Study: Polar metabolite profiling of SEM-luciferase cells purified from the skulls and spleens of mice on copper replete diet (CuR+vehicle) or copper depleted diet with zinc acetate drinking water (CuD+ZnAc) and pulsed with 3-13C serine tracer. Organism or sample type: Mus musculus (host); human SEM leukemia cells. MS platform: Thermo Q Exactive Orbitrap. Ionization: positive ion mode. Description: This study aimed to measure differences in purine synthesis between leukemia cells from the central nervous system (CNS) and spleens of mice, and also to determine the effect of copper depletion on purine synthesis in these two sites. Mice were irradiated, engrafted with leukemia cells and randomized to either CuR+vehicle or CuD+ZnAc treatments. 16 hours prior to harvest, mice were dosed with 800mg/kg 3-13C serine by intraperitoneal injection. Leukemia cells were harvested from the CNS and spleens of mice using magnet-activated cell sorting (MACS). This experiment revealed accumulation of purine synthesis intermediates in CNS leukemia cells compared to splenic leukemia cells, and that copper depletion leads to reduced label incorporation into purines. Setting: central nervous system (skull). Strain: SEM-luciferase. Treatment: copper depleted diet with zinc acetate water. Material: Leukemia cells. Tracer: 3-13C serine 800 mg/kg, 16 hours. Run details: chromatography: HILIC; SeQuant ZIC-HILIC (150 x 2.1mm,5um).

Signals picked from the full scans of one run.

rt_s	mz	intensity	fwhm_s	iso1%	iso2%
298	448.951	2.3e5	17	-	-
298	489.332	2.2e5	10	-	-
298	396.177	2.2e5	65	-	-
298	189.067	2.1e5	21	-	-
298	150.026	2.1e5	63	-	-
298	520.299	2.1e5	8	-	-
298	354.971	1.9e5	71	-	-
298	518.223	1.6e5	7	-	-
298	86.060	1.6e5	28	-	-
298	255.200	1.3e5	49	-	-
299	199.107	1.4e6	18	-	-
299	150.051	7.4e5	13	-	-
299	132.080	7.2e5	22	-	-
299	109.063	5.7e5	19	-	-
299	130.065	2.4e5	19	-	-
299	221.089	1.6e5	8	-	-
300	159.091	1.6e6	23	-	-
300	151.057	7.2e5	18	-	-
300	227.209	2.6e5	54	-	-
300	601.035	2.5e5	26	-	-
300	859.406	2.1e5	16	-	-
300	140.044	2.1e5	8	-	-
300	260.178	2.0e5	22	-	-
300	158.082	2.0e5	15	-	-
300	797.593	2.0e5	20	-	-
300	115.054	2.0e5	11	-	-
300	812.473	1.9e5	7	-	-
300	208.168	1.9e5	15	-	-
300	160.075	1.8e5	22	-	-
300	245.188	1.7e5	26	-	-
300	436.907	1.6e5	51	-	-
300	173.091	1.4e5	8	-	-
300	91.713	1.4e5	21	-	-
301	216.131	1.4e6	22	-	-
301	166.053	8.9e5	11	-	-
301	97.076	7.6e5	7	-	-
301	129.102	7.6e5	17	-	-
301	158.067	6.9e5	19	-	-
301	237.192	5.9e5	73	-	-
301	151.055	3.7e5	19	-	-
